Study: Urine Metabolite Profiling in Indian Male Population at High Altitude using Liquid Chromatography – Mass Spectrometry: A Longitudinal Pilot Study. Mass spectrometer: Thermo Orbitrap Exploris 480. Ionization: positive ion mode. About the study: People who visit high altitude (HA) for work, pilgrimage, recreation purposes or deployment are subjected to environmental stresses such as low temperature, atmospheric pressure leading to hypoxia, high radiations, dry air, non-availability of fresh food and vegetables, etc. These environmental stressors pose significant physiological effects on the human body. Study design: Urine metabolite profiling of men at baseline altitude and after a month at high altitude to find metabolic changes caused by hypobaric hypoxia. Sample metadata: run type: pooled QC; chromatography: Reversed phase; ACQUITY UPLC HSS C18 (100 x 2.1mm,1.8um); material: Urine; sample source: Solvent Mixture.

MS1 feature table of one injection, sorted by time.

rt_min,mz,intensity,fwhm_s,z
7.04,376.1973,3.3e6,5,-
7.04,357.1914,2.7e6,15,-
7.04,339.1810,2.5e6,7,-
7.04,531.2806,2.3e6,7,-
7.04,532.2758,2.2e6,6,-
7.04,187.1484,2.2e6,22,-
7.06,558.2916,1.0e7,3,-
7.06,130.0653,9.4e6,4,-
7.06,386.2544,9.3e6,8,-
7.06,489.2702,8.1e6,5,-
7.06,370.2595,7.9e6,4,-
7.06,365.2328,7.5e6,4,-
7.06,442.2079,6.8e6,6,-
7.06,424.2009,6.6e6,4,-
7.06,495.2556,6.4e6,4,-
7.06,290.1791,4.9e6,6,-
7.06,520.2762,4.6e6,12,-
7.06,325.2016,3.9e6,17,-
7.06,425.1816,3.9e6,8,-
7.06,277.2166,3.6e6,4,-
7.06,267.1959,3.5e6,28,-
7.06,270.1704,2.6e6,9,-
7.06,403.2892,2.3e6,4,-
7.06,147.1170,2.0e6,10,-
7.07,532.2220,1.1e7,4,-
7.07,322.1654,1.0e7,5,-
7.07,398.2544,8.6e6,12,1
7.07,444.2237,7.8e6,7,1
7.07,494.2393,7.3e6,6,1
7.07,374.1639,7.2e6,5,-
7.07,653.4014,7.0e6,4,-
7.07,500.2860,6.9e6,5,-
7.07,215.1433,6.9e6,5,-
7.07,424.2184,6.7e6,5,-
7.07,352.2125,4.4e6,10,-
7.07,534.2915,4.4e6,6,-
7.07,203.1433,4.2e6,14,-
7.07,343.2122,3.1e6,19,-
7.07,574.1957,2.9e6,7,-
7.09,310.1860,1.8e7,4,1
7.09,462.2341,1.0e7,5,-
7.09,226.3706,6.1e6,13,-
7.09,311.2163,5.6e6,6,-
7.09,619.3956,5.2e6,3,-
7.09,270.1528,5.0e6,6,-
7.09,310.1826,4.8e6,6,-
7.09,505.2403,4.8e6,5,-
7.09,397.1865,4.2e6,12,-
7.09,335.2222,3.5e6,33,-
7.09,317.2113,3.3e6,6,-
7.09,461.2391,2.2e6,20,-
7.11,311.2000,1.9e7,6,-
7.11,213.1488,1.7e7,5,-
7.11,295.1656,1.5e7,5,-
7.11,313.2124,5.7e6,4,-
7.11,310.2234,5.4e6,5,-
7.11,342.2280,5.2e6,14,-
7.11,287.1605,4.3e6,4,-
7.11,634.3804,4.1e6,5,-
7.11,411.1645,3.7e6,6,-
7.11,159.1170,3.2e6,31,-
7.11,312.1348,2.8e6,6,-
7.11,487.2548,2.4e6,21,-
7.11,355.1759,1.9e6,13,-
7.12,511.2840,1.1e7,6,-
7.12,332.2438,1.0e7,4,-
7.12,529.2949,8.7e6,4,-
7.12,527.2857,7.0e6,4,-
7.12,446.2028,6.7e6,9,-
7.12,334.2017,5.4e6,3,-
7.12,207.1019,4.9e6,6,-
7.12,177.1276,4.4e6,6,-
7.12,503.2243,3.2e6,9,-
7.12,151.1119,3.0e6,11,-
7.12,373.1863,2.9e6,8,-
7.12,392.1923,2.9e6,9,-
7.12,500.2502,2.7e6,7,-
7.12,310.1658,2.7e6,13,-
7.12,473.2134,2.5e6,6,-
7.12,461.2217,2.2e6,8,-
7.14,404.1923,1.8e7,6,1
7.14,368.1532,1.8e7,4,1
7.14,416.1560,1.7e7,5,-
7.14,472.2186,1.3e7,4,-
7.14,239.1645,1.1e7,10,-
7.14,268.1006,7.5e6,4,-
7.14,223.0968,3.9e6,5,-
7.14,265.1803,3.5e6,57,-
7.14,233.1209,2.7e6,4,-
7.14,145.1014,2.2e6,11,-
7.14,205.1227,2.1e6,19,-
7.14,499.2907,2.1e6,6,-
7.14,163.1120,2.1e6,16,-
7.14,169.1226,2.0e6,15,-
7.15,628.3698,1.0e7,4,-
7.15,292.1583,8.5e6,7,-
7.15,476.1924,7.6e6,4,-
7.15,473.2391,6.1e6,5,-
7.15,486.1978,5.2e6,4,-
7.15,185.1175,3.6e6,11,-
7.15,418.2443,3.1e6,7,-
7.15,361.1865,3.1e6,5,-
7.15,277.1437,3.0e6,6,-
7.15,492.2810,2.7e6,23,-
7.15,355.2120,2.3e6,30,-
7.15,552.3388,2.3e6,16,-
7.15,406.2444,2.0e6,19,-
7.17,546.2555,1.7e7,5,-
7.17,237.1489,8.9e6,14,-
7.17,145.0650,7.7e6,4,-
7.17,544.3127,7.6e6,3,-
7.17,220.0972,6.7e6,4,-
7.17,466.3171,5.7e6,4,-
7.17,372.2751,5.7e6,4,-
7.17,478.2080,5.6e6,5,-
7.17,353.1966,3.2e6,8,-
7.17,642.3491,3.0e6,10,-
7.17,645.3844,2.9e6,5,-
7.17,261.1853,2.9e6,8,-
7.17,177.1640,2.8e6,11,-
7.17,369.1915,2.8e6,11,-
7.17,305.1790,2.6e6,4,-
7.17,434.2028,2.4e6,19,-
7.17,197.0811,2.2e6,5,-
7.19,435.2234,1.6e7,4,-
7.19,524.3075,1.1e7,6,1
7.19,241.1803,9.3e6,5,-
7.19,498.2707,8.4e6,4,-
7.19,259.1908,8.4e6,4,-
7.19,261.1125,6.5e6,4,-
7.19,295.2272,6.5e6,8,1
7.19,313.2376,6.2e6,5,-
7.19,471.2597,5.1e6,7,-
7.19,507.2810,5.1e6,6,-
7.19,532.3127,4.9e6,5,-
7.19,279.1232,4.3e6,4,-
7.19,290.1424,3.3e6,7,-
7.19,293.2117,3.0e6,20,-
7.19,275.2010,2.8e6,16,-
7.19,181.0862,2.8e6,9,-
7.19,381.1912,2.7e6,11,-
7.19,335.1860,2.3e6,6,-
7.19,269.1751,2.2e6,9,-
7.19,529.2640,2.1e6,16,-
7.19,466.2655,2.0e6,5,-
7.19,542.2970,2.0e6,4,-
7.20,245.1176,1.2e7,5,-
7.20,303.2316,1.0e7,4,-
7.20,243.1595,8.8e6,5,-
7.20,153.1276,7.7e6,4,-
7.20,408.2236,7.5e6,8,-
7.20,247.1697,5.5e6,7,-
7.20,490.2080,4.9e6,5,1
7.20,387.2021,4.8e6,4,-
7.20,164.0378,4.2e6,9,-
7.20,281.1386,4.0e6,6,-
7.20,682.3827,3.0e6,4,-
7.20,215.1645,2.5e6,18,-
7.20,261.1489,2.4e6,16,-
7.20,562.3230,2.0e6,9,-
7.22,764.4069,1.3e7,4,1
7.22,388.1334,1.2e7,5,-
7.22,272.1684,1.0e7,5,1
7.22,237.1853,1.0e7,5,-
7.22,201.1641,8.3e6,9,-
7.22,454.2655,7.7e6,5,-
7.22,263.1282,7.3e6,5,-
7.22,395.2073,5.9e6,5,-
7.22,506.2060,4.6e6,4,-
7.22,430.2444,4.3e6,10,-
7.22,255.1417,3.2e6,4,-
7.22,298.1654,2.9e6,4,-
7.22,390.2315,2.8e6,5,-
7.22,473.2502,2.2e6,7,-
7.22,516.3181,2.1e6,7,-
7.22,492.2449,2.1e6,7,-
7.24,448.2186,1.5e7,9,1
7.24,119.0856,1.2e7,3,-
7.24,201.0549,8.1e6,4,-
7.24,413.1814,6.2e6,10,-
7.24,492.2238,4.4e6,6,-
7.24,500.2138,3.8e6,4,-
7.24,424.2187,3.7e6,5,-
7.24,498.2345,3.4e6,7,-
7.24,624.3383,2.9e6,4,-
7.24,357.2279,2.1e6,18,-
7.24,221.1211,2.0e6,4,-
7.25,529.2400,2.0e7,4,-
7.25,504.2812,1.3e7,7,1
7.25,465.2491,1.0e7,5,-
7.25,451.1946,7.5e6,5,-
7.25,179.1069,6.5e6,5,-
7.25,292.1947,4.7e6,3,-
7.25,480.2243,4.0e6,6,-
7.25,297.1702,3.8e6,12,-
7.25,474.2708,3.5e6,4,-
7.25,226.3722,3.5e6,22,-
7.25,263.1646,3.2e6,29,-
7.25,544.2762,3.1e6,8,-
7.25,502.2658,3.0e6,15,-
7.25,315.1807,2.8e6,5,-
7.25,336.1635,2.5e6,4,-
7.25,443.2284,2.4e6,11,-
7.25,495.2581,2.2e6,21,-
7.25,386.2181,2.2e6,9,-
7.25,309.1702,2.0e6,18,-
7.25,300.1810,2.0e6,8,-
7.27,306.1375,1.7e7,5,1
7.27,360.2751,9.1e6,5,-
7.27,156.1385,8.9e6,4,-
7.27,277.2166,7.6e6,10,-
7.27,427.1971,7.5e6,5,-
7.27,253.1439,7.2e6,17,-
7.27,370.1690,7.1e6,7,-
7.27,251.1645,6.0e6,7,-
7.27,114.1278,5.6e6,4,-
7.27,184.1335,5.5e6,3,-
7.27,214.1442,5.1e6,4,-
7.27,288.1269,4.5e6,5,-
7.27,420.2236,4.2e6,6,-
7.27,531.2810,2.7e6,9,-
7.27,293.1753,2.6e6,20,-
7.27,398.2003,2.4e6,4,-
7.27,327.1808,2.4e6,20,-
7.27,388.2338,2.1e6,9,-
7.28,534.3282,1.4e7,6,1
7.28,478.2655,1.2e7,12,1
7.28,277.1803,8.6e6,4,-
7.28,531.2560,7.2e6,4,-
7.28,432.2237,6.5e6,17,-
7.28,298.2018,4.5e6,5,-
7.28,471.2234,3.9e6,3,-
7.28,177.0913,3.0e6,11,-
7.28,431.2285,2.4e6,21,-
7.30,344.2438,1.8e7,5,-
7.30,251.1282,1.1e7,4,-
7.30,233.1176,9.6e6,4,-
7.30,296.1862,7.5e6,4,-
7.30,389.2178,7.3e6,4,-
7.30,474.2341,6.5e6,5,-
7.30,310.1655,5.9e6,4,-
7.30,425.1815,4.8e6,7,-
7.30,305.2116,4.7e6,4,-
7.30,309.2066,4.6e6,18,-
7.30,645.3601,3.8e6,4,-
7.30,371.2071,3.8e6,10,-
7.30,269.1388,3.2e6,5,-
7.30,304.1185,3.1e6,6,-
7.30,314.1426,2.7e6,4,-
7.30,391.1972,2.7e6,7,-
7.30,351.2173,2.6e6,48,-
7.30,536.2138,2.6e6,4,-
7.32,596.3801,1.6e7,4,-
7.32,446.2393,1.5e7,6,1
7.32,358.1690,1.3e7,5,-
7.32,530.2968,1.2e7,5,-
7.32,301.2166,1.1e7,5,-
7.32,255.1595,7.0e6,11,-
7.32,616.3695,6.8e6,4,1
7.32,319.2271,5.7e6,6,-
7.32,204.0870,4.9e6,5,-
7.32,355.2638,4.7e6,7,-
7.32,345.2391,4.0e6,6,-
7.32,550.3233,3.9e6,5,-
7.32,393.1915,3.3e6,8,-
7.32,189.1641,3.3e6,8,-
7.32,566.2240,3.1e6,4,-
7.32,340.1583,2.7e6,4,-
7.32,513.2702,2.4e6,21,-
7.32,397.2227,2.4e6,22,-
7.32,245.1540,2.2e6,44,-
7.32,383.2072,2.0e6,26,-
7.32,420.2599,1.9e6,9,-
7.33,147.0806,5.8e6,7,-
7.33,508.2221,5.3e6,4,-
7.33,295.1909,2.9e6,16,-
7.33,547.3058,2.7e6,4,-
7.33,430.1716,2.7e6,7,-
7.33,402.2494,2.3e6,8,-
7.33,433.2271,2.2e6,10,-
7.35,615.3745,1.9e7,5,1
7.35,454.2656,1.2e7,6,1
7.35,632.4011,1.1e7,5,1
7.35,221.1539,1.1e7,37,1
7.35,437.2391,9.2e6,5,-
7.35,401.2178,8.7e6,5,-
7.35,415.1971,8.4e6,8,-
7.35,419.2284,7.2e6,6,1
7.35,597.3644,6.9e6,3,-
7.35,222.1128,5.3e6,6,-
7.35,675.4070,4.8e6,4,-
7.35,307.1910,4.7e6,7,-
7.35,505.2052,4.0e6,4,-
7.35,225.1853,3.9e6,5,-
7.35,207.1746,3.8e6,6,-
7.35,371.2435,3.7e6,16,-
7.35,426.2858,3.5e6,6,-
7.35,483.2227,3.3e6,4,-
7.35,436.2184,3.2e6,15,-
7.35,289.1804,2.9e6,4,-
7.35,261.2064,2.6e6,4,-
7.35,240.1679,2.2e6,19,-
7.35,506.2605,2.1e6,12,-
7.35,350.1640,2.1e6,8,-
7.37,528.3175,1.1e7,5,-
7.37,442.2078,9.6e6,4,-
7.37,249.1489,7.6e6,8,-
7.37,518.2966,7.3e6,7,1
7.37,426.1953,6.1e6,5,-
7.37,571.3234,5.6e6,5,-
7.37,231.1383,4.4e6,8,-
7.37,315.1960,3.6e6,5,-
7.37,469.2190,3.1e6,3,-
7.37,340.2397,2.9e6,7,-
7.37,288.1599,2.8e6,5,-
7.37,456.2235,2.5e6,8,-
7.37,367.2121,2.5e6,28,-
7.37,305.1792,2.2e6,4,-
7.37,197.1903,2.1e6,4,-
7.38,229.1260,1.3e7,4,-
7.38,406.2080,1.3e7,6,1
7.38,318.1738,6.7e6,6,-
7.38,384.1848,6.1e6,5,-
7.38,511.2912,5.4e6,7,-
7.38,352.2124,4.5e6,5,-
7.38,386.2909,4.0e6,6,-
7.38,161.1327,3.9e6,15,-
7.38,398.2003,3.6e6,6,-
7.38,443.1918,2.7e6,8,-
7.38,385.2228,2.7e6,11,-
7.40,548.3074,7.2e6,5,1
7.40,273.1701,4.7e6,4,-
7.40,235.1332,4.5e6,6,-
7.40,463.2548,4.2e6,13,-
7.40,517.3019,3.9e6,5,-
7.40,262.1840,2.6e6,3,-
7.41,629.3899,1.3e7,4,1
7.41,602.3543,1.1e7,5,1
7.41,572.2710,1.1e7,5,-
7.41,163.0756,9.9e6,4,-
7.41,321.1815,8.4e6,4,1
7.41,438.2341,6.9e6,5,-
7.41,643.3812,6.0e6,4,-
7.41,373.2741,4.7e6,4,-
7.41,373.2225,3.5e6,6,-
7.41,379.2123,3.2e6,6,-
7.41,516.2448,2.8e6,7,-
7.41,287.2374,2.7e6,8,-
7.41,567.3158,2.6e6,8,-
7.41,162.0221,2.2e6,4,-
7.43,495.2233,1.6e7,5,-
7.43,274.2381,1.2e7,4,-
7.43,382.2595,7.6e6,10,1
7.43,428.3015,7.5e6,4,-
7.43,253.1802,6.8e6,5,-
7.43,532.3125,6.2e6,5,1
7.43,311.1970,5.3e6,3,-
7.43,319.1908,5.1e6,4,-
7.43,513.2340,4.4e6,3,-
7.43,269.2269,4.3e6,6,-
7.43,557.2713,4.1e6,4,-
7.43,530.2603,3.6e6,4,-
7.43,463.2697,3.6e6,5,-
7.43,179.1433,3.0e6,8,-
7.43,165.0912,2.4e6,4,-
7.43,379.2485,2.0e6,38,-
7.45,298.1840,1.2e7,5,1
7.45,555.3284,8.9e6,4,-
7.45,626.3537,8.0e6,5,1
7.45,318.2102,6.9e6,7,-
7.45,530.3333,5.8e6,6,-
7.45,135.0806,4.9e6,5,-
7.45,433.2592,4.0e6,4,-
7.45,682.3627,3.6e6,6,1
7.45,466.1980,3.2e6,7,-
7.45,287.2222,2.5e6,15,-
7.45,315.1344,2.5e6,8,-
7.45,226.1441,2.2e6,4,-
7.45,303.2319,2.1e6,12,-
7.45,522.2454,1.9e6,6,-
7.46,215.1434,1.1e7,6,1
7.46,405.2644,9.0e6,4,-
7.46,119.0857,8.0e6,5,-
7.46,466.3172,7.6e6,5,1
7.46,431.1686,6.9e6,6,-
7.46,523.2867,5.1e6,5,-
7.46,251.2010,4.1e6,9,-
7.46,454.2445,3.7e6,7,-
7.46,325.1763,3.3e6,4,-
7.46,360.1846,3.2e6,6,-
7.46,369.2279,2.9e6,34,-
7.46,323.1861,2.8e6,12,-
7.46,269.2116,2.7e6,13,-
7.46,449.2222,2.5e6,4,-
7.46,485.2369,2.5e6,8,-
7.46,320.1532,2.3e6,4,-
7.46,334.1688,2.2e6,6,-
7.46,187.1484,2.2e6,6,-
7.46,340.2125,2.0e6,12,-
7.48,428.2288,1.4e7,7,1
